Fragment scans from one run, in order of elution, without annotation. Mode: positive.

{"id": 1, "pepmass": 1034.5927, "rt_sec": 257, "m_z": [1032.5914, 1031.5880, 517.3019, 516.2988, 500.2894, 499.2917, 498.2885, 482.2797, 481.2814, 480.2784, 464.2692, 463.2713, 462.2680, 338.2571, 337.2537, 319.2429], "y": [6, 8, 4, 12, 3, 11, 32, 5, 15, 49, 9, 31, 100, 3, 13, 2]}

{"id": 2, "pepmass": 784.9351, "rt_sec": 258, "m_z": [541.2857, 540.2832, 539.2833, 538.2814, 522.2718, 521.2731, 520.2706, 516.3009, 504.2647, 503.2621, 502.2603, 499.2924, 498.2891, 485.2526, 484.2491, 482.2803, 481.2805, 480.2781, 465.2703, 464.2682, 463.2705, 462.2678, 414.2691, 413.2662, 396.2599, 395.2564, 338.2560, 337.2536, 319.2429, 227.1427, 208.0642, 148.0048, 126.0227], "y": [2, 8, 26, 78, 3, 10, 31, 4, 2, 7, 20, 4, 11, 3, 12, 3, 8, 28, 2, 9, 30, 100, 4, 13, 3, 9, 7, 27, 7, 4, 3, 7, 4]}

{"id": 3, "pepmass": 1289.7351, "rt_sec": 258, "m_z": [1034.5931, 1033.5927, 1032.5919, 1031.5886, 1014.5792, 1013.5782, 518.3008, 517.3022, 516.2993, 500.2896, 499.2920, 498.2888, 482.2805, 481.2815, 480.2783, 464.2690, 463.2711, 462.2681, 338.2584, 337.2530], "y": [7, 17, 36, 61, 3, 5, 4, 11, 37, 7, 21, 74, 7, 23, 75, 9, 29, 100, 2, 9]}

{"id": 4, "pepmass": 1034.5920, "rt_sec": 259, "m_z": [1032.5917, 1031.5883, 517.3022, 516.2988, 500.2896, 499.2916, 498.2884, 482.2795, 481.2811, 480.2780, 464.2690, 463.2709, 462.2676, 338.2567, 337.2533, 319.2429], "y": [6, 8, 4, 12, 3, 11, 32, 5, 16, 49, 9, 32, 100, 4, 14, 2]}

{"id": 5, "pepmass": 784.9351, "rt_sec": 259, "m_z": [540.2831, 539.2842, 538.2814, 522.2767, 521.2736, 520.2711, 516.3006, 504.2634, 503.2644, 502.2606, 499.2917, 498.2884, 485.2534, 484.2497, 482.2790, 481.2802, 480.2782, 464.2689, 463.2710, 462.2678, 414.2727, 413.2671, 396.2592, 395.2566, 338.2563, 337.2531, 319.2439, 227.1438, 208.0646, 148.0046, 126.0228], "y": [8, 24, 78, 3, 11, 31, 3, 3, 5, 19, 5, 14, 4, 12, 2, 10, 28, 10, 32, 100, 4, 13, 2, 10, 7, 25, 5, 3, 3, 8, 3]}

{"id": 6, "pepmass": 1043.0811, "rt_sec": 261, "m_z": [1034.5922, 1033.5918, 1032.5920, 1031.5876, 1013.5784, 540.2847, 539.2845, 538.2810, 530.3143, 521.2730, 520.2712, 517.3019, 516.2986, 512.3021, 502.2632, 500.2914, 499.2922, 498.2885, 484.2500, 482.2805, 481.2817, 480.2783, 476.2810, 464.2676, 463.2711, 462.2680, 413.2673, 338.2572, 337.2527, 319.2447], "y": [2, 6, 13, 24, 2, 8, 22, 78, 3, 4, 14, 8, 24, 3, 5, 4, 14, 49, 2, 6, 16, 59, 4, 7, 28, 100, 5, 2, 12, 2]}

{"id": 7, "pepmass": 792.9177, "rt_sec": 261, "m_z": [561.2701, 560.2618, 555.2498, 554.2458, 540.2798, 539.2845, 538.2803, 536.2333, 521.2730, 520.2692, 518.2248, 516.2964, 503.2621, 502.2612, 502.2099, 501.2143, 500.2141, 499.2912, 498.2887, 484.2497, 482.2832, 481.2808, 480.2765, 465.2702, 464.2697, 463.2714, 462.2672, 413.2665, 395.2560, 338.2588, 337.2535, 319.2418, 227.1452, 208.0644, 148.0037, 126.0225], "y": [4, 18, 3, 10, 5, 14, 61, 3, 4, 19, 7, 5, 4, 15, 2, 8, 25, 3, 13, 8, 3, 8, 27, 2, 12, 33, 100, 9, 9, 6, 28, 8, 3, 4, 4, 4]}

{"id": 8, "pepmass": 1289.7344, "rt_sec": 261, "m_z": [1035.6002, 1034.5905, 1033.5928, 1032.5934, 1031.5887, 1014.5799, 1013.5742, 518.3005, 517.3034, 516.2995, 500.2898, 499.2921, 498.2888, 482.2816, 481.2826, 480.2787, 464.2688, 463.2715, 462.2678, 338.2558, 337.2529], "y": [2, 6, 16, 33, 55, 3, 4, 3, 10, 33, 5, 20, 74, 5, 20, 76, 7, 27, 100, 2, 8]}

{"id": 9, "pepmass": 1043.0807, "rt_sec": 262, "m_z": [1033.5903, 1032.5901, 1031.5858, 1013.5733, 540.2825, 539.2853, 538.2803, 533.3278, 521.2691, 520.2709, 517.3001, 516.2983, 512.3011, 502.2610, 500.2873, 499.2931, 498.2885, 482.2810, 481.2816, 480.2788, 476.2841, 464.2727, 463.2708, 462.2682, 413.2666, 395.2537, 338.2569, 337.2529, 319.2436], "y": [5, 10, 22, 2, 8, 19, 72, 2, 2, 11, 6, 23, 2, 5, 3, 10, 49, 3, 15, 57, 2, 7, 22, 100, 4, 2, 2, 10, 2]}

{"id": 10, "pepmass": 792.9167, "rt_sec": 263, "m_z": [561.2642, 560.2614, 555.2466, 554.2433, 540.2813, 539.2850, 538.2802, 536.2382, 521.2724, 520.2704, 518.2233, 516.3015, 502.2599, 501.2185, 500.2136, 499.2887, 498.2889, 485.2556, 484.2499, 481.2815, 480.2777, 464.2747, 463.2710, 462.2679, 414.2704, 413.2676, 396.2605, 395.2551, 352.1558, 338.2551, 337.2539, 319.2418, 227.1390, 208.0618, 148.0046, 126.0227], "y": [5, 16, 3, 9, 7, 14, 65, 3, 6, 21, 4, 5, 15, 5, 22, 6, 11, 2, 10, 5, 25, 6, 28, 100, 3, 12, 2, 10, 3, 7, 26, 6, 3, 3, 5, 3]}

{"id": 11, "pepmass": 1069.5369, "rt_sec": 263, "m_z": [1069.5376, 1054.5732, 1053.5702, 1052.5336, 1051.5234, 1035.5173, 1034.5148, 1033.5135, 1016.5131, 1015.5011, 998.5045, 997.4904, 980.4901, 979.4947, 963.4671, 962.4782, 961.4715, 561.2669, 560.2632, 555.2503, 554.2456, 540.2847, 539.2847, 538.2809, 536.2346, 520.2690, 518.2283, 516.3003, 501.2207, 500.2147, 498.2881, 481.2791, 480.2779, 463.2697, 462.2672, 413.2668], "y": [7, 10, 19, 16, 22, 7, 16, 25, 6, 12, 7, 9, 5, 9, 5, 12, 22, 8, 27, 9, 30, 9, 28, 100, 5, 16, 9, 8, 10, 31, 13, 5, 15, 9, 33, 6]}

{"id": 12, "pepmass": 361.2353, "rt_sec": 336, "m_z": [361.2351, 343.2249], "y": [100, 12]}

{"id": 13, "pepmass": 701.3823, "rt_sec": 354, "m_z": [701.3831, 683.3770, 644.0040, 622.4247, 621.4211, 559.3972, 379.1846, 309.1601, 267.1152, 223.0935, 123.0419], "y": [100, 8, 3, 8, 39, 4, 3, 3, 4, 3, 6]}

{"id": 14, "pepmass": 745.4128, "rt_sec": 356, "m_z": [745.4125, 727.4097, 725.4608, 666.4525, 665.4421, 644.0104, 604.4036, 603.4074, 587.2572], "y": [100, 4, 3, 13, 23, 4, 3, 4, 3]}

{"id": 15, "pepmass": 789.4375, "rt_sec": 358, "m_z": [789.4377, 771.4324, 711.4894, 710.4700, 709.4647, 647.4379, 379.1791, 337.0312, 237.1058, 197.0762, 123.0420], "y": [100, 5, 6, 18, 18, 3, 3, 3, 4, 3, 4]}

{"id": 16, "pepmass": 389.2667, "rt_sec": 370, "m_z": [389.2667, 387.2038, 372.2620, 371.2593], "y": [100, 5, 5, 14]}

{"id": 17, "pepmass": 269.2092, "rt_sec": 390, "m_z": [269.2087, 186.2239, 95.0853], "y": [100, 9, 5]}

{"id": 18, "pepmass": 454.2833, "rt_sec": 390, "m_z": [454.2807, 333.1882, 269.2087, 233.1349, 144.0784, 133.0844, 123.0429, 109.0992, 105.0702, 89.0596, 83.0865], "y": [100, 9, 27, 8, 10, 8, 14, 11, 11, 10, 13]}

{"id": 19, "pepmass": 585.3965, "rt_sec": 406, "m_z": [585.3969, 305.1753, 291.1611, 277.1429, 255.1208, 137.0598, 123.0427], "y": [100, 2, 2, 3, 2, 3, 7]}

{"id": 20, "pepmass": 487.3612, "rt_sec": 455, "m_z": [487.3612, 431.2358, 376.1751, 375.1718, 375.1002, 320.1139, 319.1078, 313.0486, 263.0464, 209.0808, 140.9029, 123.0418, 97.0658, 80.9502], "y": [100, 2, 3, 30, 2, 5, 19, 1, 10, 2, 2, 2, 2, 2]}

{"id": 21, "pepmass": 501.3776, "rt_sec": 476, "m_z": [501.3770, 323.1390, 295.1503, 197.0820, 195.1009, 181.0845, 158.9630, 123.0423], "y": [100, 2, 2, 2, 2, 3, 3, 4]}

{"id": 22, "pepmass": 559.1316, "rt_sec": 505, "m_z": [559.1312, 557.3174, 357.0583, 301.0632, 268.9969, 267.1188, 251.1235, 237.1142, 226.9553, 225.0633, 223.0652, 221.1194, 198.8622, 193.0836, 181.0841, 169.0467, 123.0817, 80.9490], "y": [100, 1, 1, 1, 1, 1, 1, 2, 1, 2, 1, 1, 1, 1, 1, 1, 1, 1]}

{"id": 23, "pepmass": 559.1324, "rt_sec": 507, "m_z": [559.1317, 501.3973, 357.0763, 267.1236, 253.1038, 237.1077, 226.9533, 223.0942, 211.0965, 197.0771, 195.1015, 177.0913, 165.0547, 163.0728, 140.0703, 137.0571, 125.0981, 123.0841, 123.0412], "y": [100, 3, 3, 4, 3, 4, 4, 3, 3, 6, 3, 4, 3, 6, 3, 9, 4, 3, 9]}

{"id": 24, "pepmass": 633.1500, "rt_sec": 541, "m_z": [633.1495, 631.4774, 631.4310, 631.3348, 369.1729, 357.0658, 356.0674, 355.0767, 337.1689, 307.1517, 302.0629, 295.1518, 289.1455, 283.0464, 267.1184, 237.1098, 235.1364, 226.9496, 223.0667, 221.1165, 211.0932, 209.0785, 197.0781, 196.8643, 195.0992, 184.8900, 181.0858, 179.1076, 158.9646, 153.0524, 137.0579, 123.0426, 97.0643], "y": [100, 3, 3, 1, 1, 3, 2, 2, 1, 3, 1, 2, 2, 2, 2, 5, 1, 2, 2, 3, 2, 3, 6, 1, 2, 2, 3, 2, 2, 1, 4, 7, 2]}

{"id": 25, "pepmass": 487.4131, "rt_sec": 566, "m_z": [487.4131, 485.3961, 485.3489, 485.2432, 431.2407, 368.1689, 311.1452, 283.1084, 237.1109, 226.9502, 223.0948, 216.9237, 211.0988, 209.0766, 205.0836, 200.9515, 197.0795, 195.0996, 193.0842, 184.8903, 182.8957, 181.0868, 158.9655, 137.0580, 126.1049, 123.0426, 115.0760], "y": [100, 32, 5, 6, 5, 4, 4, 6, 9, 4, 8, 7, 7, 9, 4, 4, 10, 4, 4, 5, 4, 5, 5, 12, 4, 11, 4]}

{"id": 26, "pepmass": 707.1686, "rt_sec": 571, "m_z": [707.1686, 437.1895, 431.0766, 369.1508, 367.1906, 358.0674, 356.0729, 353.1577, 335.1787, 311.1455, 309.1644, 309.1331, 295.1521, 283.1197, 281.0621, 271.1100, 265.1046, 253.1062, 231.0619, 226.9534, 225.0754, 223.0964, 223.0644, 216.9250, 209.0777, 200.9512, 197.0767, 195.0965, 191.0298, 184.8886, 139.0722, 137.0574, 123.0807, 123.0427, 80.9509, 75.0449], "y": [100, 1, 1, 1, 1, 1, 1, 1, 1, 2, 1, 1, 1, 1, 1, 1, 1, 1, 1, 1, 1, 1, 1, 2, 1, 1, 1, 1, 1, 1, 1, 2, 1, 2, 1, 1]}

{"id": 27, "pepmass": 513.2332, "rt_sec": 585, "m_z": [513.2331, 511.3331, 511.2471, 459.4177, 395.1619, 341.1582, 325.1592, 311.1470, 307.1545, 284.2672, 283.2636, 267.1214, 257.2670, 256.2640, 253.1051, 251.1294, 238.1126, 237.1089, 235.1329, 233.1158, 225.0737, 223.0941, 221.1139, 211.0974, 209.0819, 197.0795, 195.1029, 193.0833, 181.0840, 179.0699, 169.0482, 165.0527, 163.0730, 137.0566, 123.0804, 123.0424], "y": [23, 18, 27, 25, 23, 16, 19, 29, 20, 41, 100, 31, 28, 84, 38, 30, 20, 54, 17, 20, 28, 29, 22, 18, 85, 27, 15, 20, 54, 24, 16, 28, 30, 60, 20, 100]}

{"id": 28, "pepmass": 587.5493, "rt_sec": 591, "m_z": [587.5475, 585.4790, 584.8945, 531.4426, 529.4598, 515.4385, 487.4096, 437.2135, 427.2229, 311.1451, 295.1522, 283.1123, 277.1411, 267.1204, 263.1233, 253.1062, 239.0879, 235.1298, 223.0948, 221.1132, 211.0931, 209.0803, 207.0960, 206.8925, 200.9533, 197.0804, 195.0975, 193.0834, 191.0674, 181.0830, 179.1046, 177.0880, 137.0583, 132.9865, 123.0422, 80.9503], "y": [100, 10, 1, 1, 2, 1, 1, 1, 1, 2, 1, 1, 1, 1, 1, 2, 1, 1, 1, 2, 1, 3, 1, 1, 2, 3, 2, 1, 1, 2, 1, 1, 2, 1, 4, 1]}

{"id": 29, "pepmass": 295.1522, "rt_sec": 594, "m_z": [295.1534, 293.1664, 293.1342, 277.1483, 237.1092, 235.1303, 235.0943, 221.1157, 219.0993, 195.1007, 184.8913, 181.0845, 179.1053, 179.0675, 177.0932, 163.0750, 159.9730, 158.9611, 123.0404, 90.9771], "y": [34, 13, 17, 6, 100, 14, 41, 15, 6, 16, 6, 14, 7, 83, 6, 11, 5, 10, 21, 26]}

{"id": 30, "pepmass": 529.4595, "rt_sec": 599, "m_z": [529.4593, 527.4424, 527.2901, 473.4007, 339.1464, 325.1648, 323.1482, 283.1220, 267.1208, 265.1020, 253.1110, 251.0957, 237.1132, 226.9465, 223.0956, 221.1191, 211.0930, 209.0772, 207.1013, 206.8968, 200.9495, 198.0863, 197.0784, 195.0988, 193.0863, 184.8891, 181.0843, 179.0693, 167.0697, 165.0517, 151.0748, 137.0585, 132.9870, 124.0446, 123.0415, 121.0628], "y": [100, 16, 2, 2, 3, 2, 3, 2, 2, 2, 2, 2, 4, 2, 2, 3, 4, 7, 3, 2, 5, 2, 4, 2, 5, 2, 2, 4, 2, 2, 2, 3, 2, 2, 8, 4]}

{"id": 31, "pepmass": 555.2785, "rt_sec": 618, "m_z": [555.2772, 553.2927, 552.6356, 367.1697, 351.1729, 323.1465, 311.1427, 295.1552, 295.1115, 293.1361, 271.1146, 267.1211, 253.1389, 253.1053, 251.1252, 237.1098, 235.1280, 226.9516, 223.0938, 221.1183, 216.9230, 211.0922, 209.0789, 197.0789, 195.0980, 193.0834, 181.0827, 179.1042, 179.0686, 165.0530, 163.0733, 158.9626, 153.0546, 137.0579, 123.0418, 121.0639], "y": [22, 52, 30, 20, 26, 20, 32, 23, 18, 25, 18, 28, 20, 33, 58, 74, 26, 30, 33, 37, 30, 22, 39, 29, 27, 56, 50, 20, 49, 26, 26, 36, 24, 70, 100, 26]}

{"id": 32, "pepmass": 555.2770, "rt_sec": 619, "m_z": [555.2744, 553.2808, 552.6403, 425.2141, 367.1745, 351.1806, 323.1442, 311.1486, 309.1683, 309.1285, 307.1520, 295.1510, 293.1364, 291.1577, 283.1140, 267.1188, 253.1031, 251.1272, 239.0883, 237.1103, 235.1291, 223.0971, 221.1138, 216.9249, 211.0927, 209.0809, 205.0832, 197.0799, 195.1007, 193.0843, 191.0660, 181.0847, 179.0669, 164.0810, 137.0583, 123.0415], "y": [39, 56, 37, 25, 25, 33, 23, 32, 42, 23, 22, 56, 48, 25, 30, 21, 26, 67, 26, 82, 46, 21, 32, 24, 34, 33, 21, 52, 38, 31, 23, 77, 25, 21, 49, 100]}

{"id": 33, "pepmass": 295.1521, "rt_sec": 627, "m_z": [295.1541, 293.1712, 293.1349, 265.1055, 238.1120, 237.1096, 235.1328, 235.0927, 221.1134, 207.1008, 205.0906, 195.1004, 181.0810, 180.0715, 179.1018, 179.0679, 177.0874, 163.0742, 158.9642, 137.0945, 136.0890, 123.0815, 123.0419, 90.9779], "y": [23, 9, 36, 8, 8, 100, 11, 36, 13, 9, 6, 23, 9, 9, 6, 81, 7, 6, 14, 5, 5, 4, 22, 35]}

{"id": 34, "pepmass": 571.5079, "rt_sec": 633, "m_z": [571.5059, 569.4906, 569.3038, 568.5664, 365.1913, 325.1588, 311.1478, 309.1304, 297.1338, 295.1539, 295.1113, 293.1335, 283.1126, 267.1203, 265.1053, 263.1334, 251.1251, 237.1110, 235.1329, 223.0942, 221.1162, 211.0949, 209.0783, 207.1007, 197.0773, 195.0994, 193.0846, 181.0837, 179.0691, 177.0872, 175.0350, 169.0493, 164.0809, 153.0546, 137.0587, 123.0417], "y": [100, 10, 9, 4, 4, 7, 10, 5, 4, 4, 4, 4, 4, 5, 4, 4, 5, 10, 4, 10, 5, 4, 8, 5, 10, 7, 5, 12, 7, 6, 4, 4, 3, 4, 8, 14]}

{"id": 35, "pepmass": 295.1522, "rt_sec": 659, "m_z": [295.1528, 293.1740, 293.1340, 238.1163, 237.1105, 236.0942, 235.1313, 235.0949, 233.1159, 226.9514, 223.0911, 221.1190, 207.0993, 195.0976, 180.0672, 179.0677, 163.0744, 161.0171, 158.9640, 137.0973, 137.0565, 124.0506, 123.0799, 123.0420, 90.9773], "y": [24, 15, 20, 12, 73, 4, 6, 32, 5, 7, 10, 9, 8, 23, 6, 100, 6, 4, 15, 8, 9, 4, 7, 20, 58]}

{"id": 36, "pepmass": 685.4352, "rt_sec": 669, "m_z": [685.4340, 683.6366, 683.6016, 683.3669, 585.5136, 385.1901, 351.1776, 339.1373, 327.1422, 311.1479, 307.1490, 295.1487, 267.1186, 255.1196, 253.1063, 251.1258, 237.1085, 235.1297, 235.0942, 226.9508, 223.0924, 216.9245, 211.0927, 209.0781, 207.1013, 197.0800, 195.0999, 194.0885, 193.0834, 181.0822, 179.0682, 175.0343, 158.9655, 137.0567, 132.9863, 123.0428], "y": [100, 8, 8, 8, 3, 4, 4, 3, 3, 4, 3, 4, 6, 3, 6, 6, 10, 4, 3, 16, 4, 17, 3, 5, 3, 9, 3, 4, 5, 7, 7, 3, 9, 6, 3, 14]}

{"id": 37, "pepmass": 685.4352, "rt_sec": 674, "m_z": [685.4350], "y": [100]}

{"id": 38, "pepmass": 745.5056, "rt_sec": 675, "m_z": [743.6974, 743.6144, 743.3763, 742.6700, 686.4307, 685.4351, 663.4625, 607.3922, 551.3337, 404.9120, 367.1756, 336.9285, 325.1661, 323.1472, 311.1466, 295.1506, 293.1378, 281.1429, 253.1426, 253.1082, 251.1226, 237.1078, 226.9525, 218.9190, 216.9235, 211.0961, 200.9536, 197.0790, 195.0995, 193.0818, 181.0843, 158.9633, 137.0614, 123.0405, 90.9771, 83.0614], "y": [13, 25, 15, 12, 20, 54, 22, 14, 18, 8, 10, 8, 8, 8, 15, 16, 11, 12, 9, 14, 12, 16, 38, 8, 37, 9, 26, 25, 10, 18, 24, 9, 13, 21, 8, 100]}

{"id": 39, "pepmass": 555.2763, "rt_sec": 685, "m_z": [555.2780, 553.2640, 552.6343, 551.6319, 425.2160, 311.1468, 309.1632, 309.1267, 307.1534, 295.1500, 295.1188, 294.1362, 279.1206, 269.1360, 267.1247, 253.1066, 251.1259, 239.0919, 237.1094, 235.1294, 226.9509, 223.0944, 221.1154, 216.9242, 209.0782, 197.0798, 195.1011, 193.0828, 181.0846, 179.0689, 165.0549, 163.0746, 158.9648, 137.0585, 123.0419, 90.9777], "y": [37, 51, 86, 22, 29, 37, 22, 31, 22, 50, 24, 30, 26, 21, 25, 48, 53, 32, 72, 48, 93, 38, 22, 84, 71, 46, 60, 78, 64, 78, 41, 26, 100, 44, 69, 61]}

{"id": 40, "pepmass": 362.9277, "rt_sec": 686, "m_z": [361.2714, 361.2366, 361.1956, 361.1447, 307.1494, 307.1191, 305.2133, 305.1760, 305.1331, 303.1568, 295.1176, 277.1677, 277.1417, 275.1629, 261.1410, 249.1042, 247.0909, 237.1097, 235.0978, 226.9521, 223.0902, 221.0772, 219.1010, 207.0971, 207.0657, 193.0839, 191.0694, 179.0687, 166.0618, 162.9971, 158.9643, 139.0767, 123.0413, 121.0634, 90.9781, 80.9485], "y": [18, 12, 12, 18, 12, 9, 9, 8, 12, 8, 6, 6, 7, 9, 5, 7, 5, 25, 6, 27, 6, 7, 7, 6, 5, 18, 5, 13, 5, 5, 63, 5, 11, 6, 100, 6]}

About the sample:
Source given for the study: fish gut microbiome
Instrument: maXis
Material: gut microbiome culture with seaweed
Method: maXis LC-MS/MS
Project: Seaweed Digestion Cultures
Accession: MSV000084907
